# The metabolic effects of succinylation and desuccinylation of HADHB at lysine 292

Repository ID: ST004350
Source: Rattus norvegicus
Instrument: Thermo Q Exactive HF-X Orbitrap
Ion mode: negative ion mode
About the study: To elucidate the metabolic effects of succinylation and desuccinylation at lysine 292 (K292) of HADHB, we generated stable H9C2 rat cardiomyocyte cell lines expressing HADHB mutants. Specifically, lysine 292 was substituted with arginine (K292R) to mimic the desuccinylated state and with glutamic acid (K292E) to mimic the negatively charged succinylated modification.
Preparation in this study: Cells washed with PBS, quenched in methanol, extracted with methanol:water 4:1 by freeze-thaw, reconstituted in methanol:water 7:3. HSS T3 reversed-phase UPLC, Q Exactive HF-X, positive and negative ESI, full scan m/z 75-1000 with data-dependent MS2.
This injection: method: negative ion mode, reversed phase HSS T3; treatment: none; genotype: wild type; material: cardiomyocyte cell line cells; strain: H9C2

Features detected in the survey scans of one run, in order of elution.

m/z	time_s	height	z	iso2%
189.0772	517	6.1e5	-	-
190.0725	517	6.0e5	-	-
134.0589	517	5.9e5	-	-
99.0189	517	5.7e5	-	-
160.0504	517	5.4e5	-	-
177.0772	517	5.1e5	-	-
203.0559	517	4.2e5	-	-
82.0400	517	4.1e5	-	-
319.2401	518	5.8e6	1	33
383.1896	518	1.8e6	1	-
557.4213	518	7.0e5	-	-
599.0644	518	5.4e5	-	-
407.2515	518	4.8e5	-	-
429.3020	518	4.5e5	-	-
98.9480	518	4.2e5	-	-
774.5350	519	3.6e6	-	-
134.8935	519	3.3e6	-	-
343.2849	519	1.8e6	1	-
495.3509	519	1.4e6	1	-
700.5306	519	1.4e6	-	-
136.8908	519	1.2e6	-	-
818.7582	519	8.9e5	-	-
282.0190	519	6.3e5	-	-
284.5164	519	5.9e5	-	-
309.2435	519	5.8e5	-	-
351.3272	519	5.3e5	-	-
778.5756	519	5.0e5	-	-
174.0402	519	4.6e5	-	-
150.0297	519	4.2e5	-	-
297.2422	519	2.9e6	1	-
625.5793	519	1.5e6	-	-
795.1491	519	1.1e6	1	-
529.3922	519	6.9e5	-	-
337.1963	519	5.2e5	-	-
327.2892	519	4.6e5	-	-
135.8937	519	4.5e5	-	-
357.0123	519	4.5e5	-	-
377.2801	520	1.4e6	-	-
301.0160	520	9.2e5	-	-
326.2516	520	8.7e5	-	-
370.2404	520	5.6e5	-	-
659.0387	520	4.1e5	-	-
240.0596	521	1.4e6	-	-
593.5464	521	6.8e5	-	-
130.0400	522	3.7e6	-	-
84.0080	522	2.6e6	-	-
182.9880	522	1.9e6	-	-
398.3101	522	1.3e6	-	-
743.1917	522	6.1e5	-	-
144.9905	522	4.2e5	-	-
473.2805	523	4.4e6	1	-
297.0468	523	3.2e6	-	-
314.2510	523	2.9e6	-	-
574.4965	523	2.2e6	-	-
299.0248	523	1.6e6	-	-
421.3686	523	1.4e6	-	-
134.8640	524	5.8e6	-	-
793.4982	524	5.7e6	1	-
367.3587	524	5.5e6	1	-
719.4888	524	5.5e6	-	-
720.4941	524	5.5e6	-	-
132.8664	524	5.0e6	-	-
700.5315	524	4.6e6	-	-
474.3608	524	4.3e6	-	-
821.5312	524	4.2e6	1	-
744.5537	524	4.2e6	-	-
716.5239	524	3.5e6	-	-
538.5188	524	3.5e6	-	-
797.5245	524	3.3e6	-	-
726.5437	524	3.3e6	-	-
817.5046	524	3.2e6	1	-
769.4993	524	3.1e6	1	-
94.9798	524	2.9e6	-	-
768.5526	524	2.7e6	-	-
777.5592	524	2.6e6	-	-
446.3309	524	2.5e6	-	-
762.5146	524	2.5e6	-	-
379.3206	524	2.3e6	-	-
297.2780	524	2.3e6	-	-
725.5244	524	2.2e6	-	-
702.5361	524	2.2e6	-	-
401.3271	524	2.2e6	-	-
733.4988	524	2.2e6	-	-
295.2634	524	2.1e6	-	-
698.5155	524	2.0e6	-	-
371.0642	524	1.9e6	1	-
444.3130	524	1.8e6	-	-
743.4843	524	1.7e6	-	-
311.2946	524	1.7e6	-	-
418.2980	524	1.7e6	-	-
225.0248	524	1.3e6	-	-
83.1698	524	1.3e6	-	-
458.3985	524	1.3e6	-	-
472.3478	524	1.3e6	-	-
79.9565	524	1.2e6	-	-
293.1784	524	1.1e6	-	-
157.9930	524	7.0e5	-	-
396.9821	525	4.2e6	-	-
316.9774	525	4.1e6	-	-
317.9762	525	3.5e6	-	-
500.2752	525	3.2e6	-	-
764.5341	525	3.0e6	1	-
457.2263	525	2.6e6	-	-
389.2895	525	2.0e6	-	-
398.9807	525	2.0e6	-	-
318.9738	525	1.8e6	-	-
462.2986	525	1.3e6	-	-
339.1988	525	6.0e6	1	-
459.2270	525	4.8e6	-	-
408.9380	525	4.8e6	-	-
410.9357	525	4.5e6	-	-
230.9787	525	3.4e6	-	-
390.2675	525	2.5e6	-	-
411.9354	525	2.3e6	-	-
436.2836	525	1.7e6	-	-
788.5349	525	1.7e6	-	-
526.2922	525	1.6e6	-	-
736.5278	525	1.5e6	-	-
544.2650	525	1.5e6	-	-
306.0758	525	1.2e6	-	-
151.0249	525	1.1e6	-	-
508.3416	525	1.0e6	-	-
207.9334	525	1.0e6	-	-
570.2845	525	9.7e5	-	-
390.9637	525	9.6e5	-	-
437.2646	525	7.4e5	-	-
84.6203	525	5.5e5	-	-
170.0446	525	5.1e5	-	-
522.2848	526	5.1e6	1	-
816.5760	526	5.1e6	1	-
269.2489	526	4.2e6	-	-
840.5763	526	4.0e6	1	-
776.5576	526	3.2e6	-	-
842.5950	526	2.9e6	-	-
778.5612	526	2.8e6	1	-
868.6105	526	2.4e6	-	-
311.1680	526	2.4e6	-	-
249.9782	526	2.3e6	-	-
687.5453	526	2.3e6	-	-
417.3211	526	2.2e6	-	-
804.5779	526	2.1e6	-	-
243.0611	526	1.5e6	-	-
211.9283	526	1.3e6	-	-
717.5246	526	9.9e5	-	-
701.5277	526	9.5e5	-	-
830.5925	526	8.4e5	-	-
689.5553	526	7.0e5	-	-
474.6885	526	6.3e5	-	-
242.1752	526	6.2e5	-	-
870.6201	526	5.9e5	-	-
461.6817	526	5.3e5	-	-
792.5699	527	4.3e6	1	-
846.6244	527	3.7e6	1	-
866.5936	527	1.9e6	1	-
496.2694	527	1.3e6	-	-
461.3685	527	1.2e6	-	-
824.5736	527	1.1e6	-	-
136.8616	527	9.9e5	-	-
832.6006	527	8.2e5	-	-
303.2318	527	7.1e5	-	-
554.3470	527	5.7e5	-	-
271.2281	527	4.8e5	-	-
90.9547	527	4.4e5	-	-
118.0500	528	4.7e6	-	-
164.0709	528	3.4e6	-	-
789.6067	528	1.8e6	-	-
759.5631	528	1.2e6	-	-
257.2391	528	8.3e5	-	-
799.5362	528	7.2e5	-	-
218.1027	528	6.1e5	-	-
218.9213	528	5.3e5	-	-
148.0427	528	4.6e5	-	-
184.8852	528	3.2e6	-	-
183.0040	528	2.1e6	-	-
240.9688	528	1.5e6	-	-
104.0341	528	9.4e5	-	-
242.9653	528	7.7e5	-	-
856.5356	528	6.4e5	-	-
115.0581	528	5.8e5	-	-
133.0130	528	5.5e5	-	-
154.0499	528	4.6e5	-	-
122.9747	528	4.1e5	-	-
279.2315	529	1.4e6	-	-
346.0549	529	1.4e6	-	-
212.9270	529	1.3e6	-	-
380.3200	529	6.8e5	-	-
194.8765	529	6.6e5	-	-
196.8748	529	6.2e5	-	-
184.0610	529	5.2e5	-	-
244.9646	529	4.9e5	-	-
234.1575	529	4.3e5	-	-
258.9868	529	4.3e5	-	-
743.5387	530	8.3e5	-	-
225.9335	530	6.6e5	-	-
739.5392	530	4.9e5	-	-
149.0232	530	4.7e5	-	-
158.0598	530	4.6e5	-	-
178.9631	530	4.1e5	-	-
379.3135	531	7.9e5	-	-
137.9856	531	5.8e5	-	-
